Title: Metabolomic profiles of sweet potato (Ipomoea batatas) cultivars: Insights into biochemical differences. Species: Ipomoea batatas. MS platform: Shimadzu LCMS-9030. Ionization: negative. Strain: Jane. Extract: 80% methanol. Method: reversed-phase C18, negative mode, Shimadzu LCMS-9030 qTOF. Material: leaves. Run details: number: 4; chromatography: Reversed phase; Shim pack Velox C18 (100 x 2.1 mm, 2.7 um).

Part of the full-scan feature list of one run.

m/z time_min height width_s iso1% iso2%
473.231 4.27 4.1e3 4 - -
873.321 4.27 3.5e3 7 39 -
775.285 4.27 1.9e3 8 51 45
671.138 4.27 1.7e3 6 42 -
735.299 4.27 1.4e3 11 - -
475.246 4.27 1.4e3 2 - -
533.240 4.28 3.9e3 7 - -
457.175 4.28 3.7e3 7 27 25
945.248 4.28 3.4e3 5 63 -
993.337 4.28 1.2e3 6 - -
561.198 4.28 3.1e3 6 33 -
574.244 4.28 1.3e3 2 - -
503.385 4.28 1.2e3 3 - -
578.212 4.28 1.1e3 1 - -
579.336 4.29 1.8e3 3 - -
991.327 4.29 1.4e3 6 - -
535.115 4.29 1.4e3 2 - -
599.212 4.29 1.2e3 1 - -
598.224 4.29 1.2e3 5 - -
409.118 4.29 2.9e3 5 26 -
857.325 4.29 2.1e3 6 - -
622.211 4.29 1.8e3 2 - -
456.172 4.29 1.2e3 6 - -
577.125 4.29 1.1e3 3 - -
697.308 4.29 1.1e3 7 - -
590.197 4.29 2.3e3 5 - -
799.306 4.29 1.7e3 2 - -
494.213 4.29 1.5e3 3 - -
534.243 4.29 1.4e3 7 - -
577.103 4.29 1.1e3 4 - -
743.351 4.30 2.4e3 6 46 -
441.083 4.30 2.2e3 5 21 -
951.296 4.30 1.4e3 5 - -
827.332 4.30 1.3e3 6 - -
825.170 4.30 1.2e3 6 - -
515.245 4.30 2.7e3 5 - -
574.273 4.30 1.4e3 1 - -
578.222 4.30 1.2e3 2 - -
597.221 4.31 2.8e3 6 - -
439.066 4.31 2.6e3 11 - -
507.210 4.31 1.5e3 4 - -
475.154 4.31 1.1e3 6 - -
545.204 4.31 3.5e3 5 39 -
547.313 4.31 2.7e3 7 38 -
535.127 4.31 1.4e3 5 - -
535.095 4.31 1.1e3 2 - -
599.216 4.31 1.1e3 3 - -
494.218 4.31 1.9e3 2 - -
699.270 4.31 1.4e3 6 - -
495.199 4.31 1.4e3 3 - -
773.267 4.31 1.2e3 5 - -
907.305 4.32 1.8e3 4 - -
387.202 4.32 1.1e3 6 - -
939.645 4.32 4.5e3 5 62 -
711.360 4.32 3.7e3 5 37 -
952.682 4.32 1.2e3 4 - -
903.668 4.32 1.1e3 4 - -
721.138 4.32 2.4e3 4 54 -
533.130 4.32 1.8e3 6 41 107
743.259 4.33 3.5e3 5 50 -
843.309 4.33 2.5e3 8 53 -
935.437 4.33 2.0e3 5 48 -
734.297 4.33 1.7e3 5 - -
603.248 4.33 1.2e3 5 - -
439.152 4.33 4.0e3 5 - -
899.206 4.33 3.5e3 8 - -
566.213 4.33 1.8e3 3 - -
468.134 4.33 1.7e3 4 - -
467.195 4.33 1.6e3 5 - -
624.244 4.33 1.2e3 4 - -
707.331 4.34 1.7e3 10 54 -
325.072 4.34 1.6e3 4 - -
305.061 4.34 1.3e3 5 - -
733.294 4.34 3.7e3 7 - -
649.307 4.34 2.9e3 7 - -
577.231 4.34 2.9e3 5 54 -
511.183 4.34 2.5e3 5 34 -
941.644 4.34 2.5e3 5 44 -
773.383 4.34 2.4e3 4 - -
557.200 4.34 1.9e3 5 44 -
691.317 4.34 1.2e3 12 - -
505.230 4.34 1.9e3 9 - -
648.285 4.34 1.9e3 6 - -
900.210 4.34 1.8e3 10 60 -
490.280 4.34 1.4e3 6 - -
390.193 4.35 3.2e3 5 - -
440.155 4.35 1.2e3 5 - -
417.214 4.35 1.8e3 5 - -
391.196 4.35 1.7e3 6 - -
713.294 4.35 1.5e3 5 - -
745.366 4.35 1.2e3 10 - -
687.232 4.35 1.1e3 3 - -
375.203 4.36 3.1e3 5 24 -
710.349 4.36 2.0e3 7 - -
621.127 4.36 1.3e3 3 - -
650.311 4.36 1.2e3 7 - -
565.232 4.36 3.2e3 3 - -
669.276 4.36 2.3e3 9 - -
561.291 4.36 1.6e3 4 - -
647.285 4.37 4.4e3 4 - -
485.200 4.37 1.2e3 7 - -
567.253 4.37 1.2e3 5 - -
717.281 4.37 3.3e3 3 - -
603.299 4.37 3.1e3 5 - -
533.123 4.37 1.4e3 2 - -
793.242 4.37 1.4e3 7 - -
573.260 4.37 1.3e3 4 - -
339.148 4.37 1.2e3 2 - -
395.139 4.38 4.0e3 6 19 -
679.298 4.38 2.6e3 7 49 -
399.179 4.38 1.9e3 6 - -
737.284 4.38 1.5e3 5 - -
717.286 4.39 4.1e3 3 - -
483.201 4.39 2.4e3 7 - -
771.252 4.39 1.2e3 7 - -
447.224 4.39 2.0e3 5 47 -
339.144 4.39 1.5e3 3 - -
749.359 4.39 1.1e3 3 - -
572.255 4.39 1.6e3 4 - -
383.077 4.39 1.3e3 8 - -
541.266 4.40 2.9e3 5 29 -
617.263 4.40 2.2e3 13 - -
781.272 4.40 1.4e3 5 - -
455.229 4.40 2.8e3 5 - -
663.305 4.40 1.8e3 4 - -
718.282 4.40 1.2e3 5 - -
721.309 4.40 1.2e3 2 - -
447.130 4.40 1.2e3 4 - -
533.258 4.40 1.2e3 3 - -
495.259 4.40 2.1e3 4 - -
469.230 4.40 1.7e3 5 34 -
689.280 4.40 1.5e3 4 - -
369.169 4.40 1.3e3 6 - -
499.219 4.41 2.3e3 5 32 -
415.104 4.41 1.7e3 5 - -
341.067 4.41 1.5e3 5 - -
675.268 4.41 1.5e3 11 - -
665.413 4.41 1.7e3 2 - -
451.210 4.41 1.6e3 11 - -
515.230 4.41 1.1e3 2 - -
413.218 4.42 1.6e3 8 - -
789.301 4.42 1.5e3 9 - -
633.210 4.42 2.3e3 6 39 -
668.293 4.42 1.6e3 6 - -
657.313 4.42 1.4e3 4 - -
585.199 4.42 1.1e3 5 - -
281.107 4.42 1.6e3 4 - -
580.286 4.42 1.6e3 7 - -
653.191 4.42 1.2e3 7 - -
309.040 4.43 2.0e3 5 - -
687.265 4.43 1.9e3 8 49 -
379.061 4.43 1.5e3 6 - -
453.219 4.43 1.3e3 5 - -
604.288 4.43 1.3e3 3 - -
643.278 4.43 1.2e3 8 - -
407.139 4.43 3.6e3 5 - -
713.284 4.43 2.1e3 5 45 -
671.238 4.43 1.4e3 7 - -
503.100 4.43 2.4e3 6 - -
897.191 4.43 2.2e3 5 46 -
575.309 4.43 1.2e3 6 - -
758.278 4.44 1.7e3 5 - -
539.077 4.44 1.2e3 5 - -
469.118 4.44 1.8e3 4 - -
721.319 4.44 1.4e3 5 - -
425.128 4.45 2.2e3 4 - -
622.214 4.45 1.1e3 2 - -
673.253 4.45 1.1e3 6 - -
293.107 4.45 3.1e3 5 19 -
531.282 4.45 2.0e3 9 - -
613.251 4.45 1.4e3 5 - -
531.245 4.45 1.1e3 7 - -
757.274 4.46 3.4e3 5 - -
523.277 4.46 1.6e3 5 42 -
557.171 4.46 1.5e3 6 - -
413.089 4.46 3.5e3 5 - -
480.200 4.46 1.7e3 7 - -
633.309 4.46 1.2e3 5 - -
447.257 4.46 1.2e3 7 - -
493.301 4.47 3.8e3 4 27 -
401.089 4.47 1.4e3 5 - -
803.316 4.47 1.1e3 5 - -
559.260 4.47 1.2e3 8 - -
685.288 4.47 1.1e3 5 - -
537.199 4.47 2.1e3 7 - -
659.329 4.47 1.7e3 5 - -
441.250 4.48 1.6e3 9 40 -
729.278 4.48 1.3e3 6 - -
677.283 4.48 2.2e3 16 48 -
583.218 4.48 1.8e3 10 42 -
971.488 4.48 1.2e3 6 48 -
669.263 4.48 1.1e3 4 - -
449.196 4.48 1.1e3 7 - -
446.248 4.49 2.6e3 13 - -
671.273 4.49 2.0e3 5 - -
357.062 4.49 1.6e3 5 - -
809.326 4.49 1.4e3 6 - -
339.148 4.49 1.2e3 8 - -
553.228 4.49 2.9e3 6 34 -
493.210 4.49 2.7e3 3 - -
